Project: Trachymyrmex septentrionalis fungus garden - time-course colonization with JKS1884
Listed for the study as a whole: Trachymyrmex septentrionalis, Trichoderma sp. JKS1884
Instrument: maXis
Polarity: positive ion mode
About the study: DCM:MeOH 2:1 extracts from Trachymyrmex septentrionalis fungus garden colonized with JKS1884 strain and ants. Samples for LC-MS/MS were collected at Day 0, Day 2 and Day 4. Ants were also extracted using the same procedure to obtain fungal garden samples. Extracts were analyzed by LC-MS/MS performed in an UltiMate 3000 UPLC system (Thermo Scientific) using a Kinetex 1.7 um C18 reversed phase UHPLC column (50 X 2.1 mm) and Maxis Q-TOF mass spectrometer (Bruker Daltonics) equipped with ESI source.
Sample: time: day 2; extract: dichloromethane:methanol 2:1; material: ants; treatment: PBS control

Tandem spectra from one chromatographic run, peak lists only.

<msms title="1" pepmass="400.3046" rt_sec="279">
<MZ>95.0945 97.1090 109.1072 123.1184 126.9725 129.0948 129.1334 137.1355 144.1052 151.9831 193.1974 211.2083 212.2109 221.1575 257.2115 345.1440 361.1255 400.3037</MZ>
<rel>316 85 383 172 70 77 128 85 380 81 741 864 209 66 311 67 67 1000</rel>
</msms>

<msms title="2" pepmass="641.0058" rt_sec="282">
<MZ>142.9444 145.0435 163.0369 177.0556 302.1222 303.1336 317.0681 393.9655 441.0361 520.8028 542.2281 581.0323 599.3370 600.0971 602.0209 603.0184 631.0013 641.0035</MZ>
<rel>112 89 117 94 120 92 96 102 107 117 115 91 105 91 1000 249 180 145</rel>
</msms>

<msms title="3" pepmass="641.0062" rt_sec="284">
<MZ>175.0347 201.1387 219.1558 271.1373 302.9384 328.8574 330.9457 360.1345 377.0356 390.7328 410.2796 454.9590 477.9935 540.2734 602.0264 603.0220 637.9691 641.0092</MZ>
<rel>65 63 67 65 78 70 67 65 74 69 96 65 67 100 1000 399 69 176</rel>
</msms>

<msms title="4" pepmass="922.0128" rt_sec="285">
<MZ>150.0711 171.1213 176.0410 256.1310 310.6649 347.2173 349.2029 383.1656 389.2625 464.0274 568.6732 586.0319 589.6278 602.0526 623.4298 644.0107 922.0074</MZ>
<rel>52 42 40 45 50 47 48 42 41 42 64 44 46 44 38 47 1000</rel>
</msms>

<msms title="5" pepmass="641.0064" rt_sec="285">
<MZ>110.1063 175.0769 184.0746 212.1025 223.0215 320.8543 332.2017 353.0001 455.1480 539.9973 582.0096 602.0247 603.0209 619.9156 625.4123 637.9700 639.3328 641.0035</MZ>
<rel>130 103 122 101 132 153 122 124 113 178 111 1000 300 113 107 120 113 136</rel>
</msms>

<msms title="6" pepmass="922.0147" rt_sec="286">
<MZ>190.0854 249.1148 291.2542 301.0725 301.1360 370.8034 501.3146 569.0832 789.9769 823.3931 864.4489 922.0066</MZ>
<rel>49 49 52 116 65 47 64 53 71 62 54 1000</rel>
</msms>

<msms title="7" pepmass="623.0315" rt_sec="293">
<MZ>289.9433 291.9411 331.9533 351.9580 373.9603 393.9699 395.9620 413.9750 415.9734 455.9859 457.9825 475.9935 477.9888 540.0054 541.0075 558.0157 559.0199 623.0320</MZ>
<rel>54 51 105 73 42 201 44 133 152 195 63 213 397 979 110 342 42 1000</rel>
</msms>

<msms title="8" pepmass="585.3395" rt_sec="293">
<MZ>99.0669 101.0633 123.1203 157.1252 159.0672 176.0952 177.1312 202.0958 202.1137 207.0104 216.1226 217.1289 242.1357 327.0195 371.2213 372.2192 558.0131 558.0929</MZ>
<rel>38 38 36 31 74 34 31 31 83 32 1000 115 83 31 110 35 165 31</rel>
</msms>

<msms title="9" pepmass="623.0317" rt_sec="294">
<MZ>287.9481 289.9419 329.9581 331.9531 351.9605 353.9539 393.9699 413.9755 415.9715 455.9860 457.9832 475.9930 477.9883 540.0057 541.0095 558.0171 559.0163 623.0319</MZ>
<rel>49 81 45 115 87 46 219 169 151 185 70 249 397 1000 126 366 42 961</rel>
</msms>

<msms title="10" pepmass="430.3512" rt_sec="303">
<MZ>133.0686 135.1191 139.1505 144.1042 157.0214 181.1083 181.1595 195.1797 209.1903 233.2231 241.1138 251.2383 255.1625 298.2154 331.2191 353.2711 354.2682 430.3505</MZ>
<rel>57 43 46 288 54 46 44 74 45 71 54 95 56 52 88 396 129 1000</rel>
</msms>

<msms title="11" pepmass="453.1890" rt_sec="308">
<MZ>95.0928 144.0048 145.0556 159.0878 195.1228 199.1127 215.1049 251.1844 263.0669 263.1639 285.1639 295.1898 296.2014 319.1131 327.1412 353.2095 365.1432 453.1869</MZ>
<rel>66 48 58 65 51 47 45 49 54 50 46 62 66 187 57 52 48 1000</rel>
</msms>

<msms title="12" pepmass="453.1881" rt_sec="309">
<MZ>95.0902 133.0719 139.0701 141.0577 146.1039 148.1222 232.1774 243.0497 244.9292 256.1543 262.0665 300.3232 323.1313 367.1898 393.1643 410.1703 414.2633 453.1881</MZ>
<rel>58 100 54 74 74 58 60 68 55 57 56 58 57 79 56 56 67 1000</rel>
</msms>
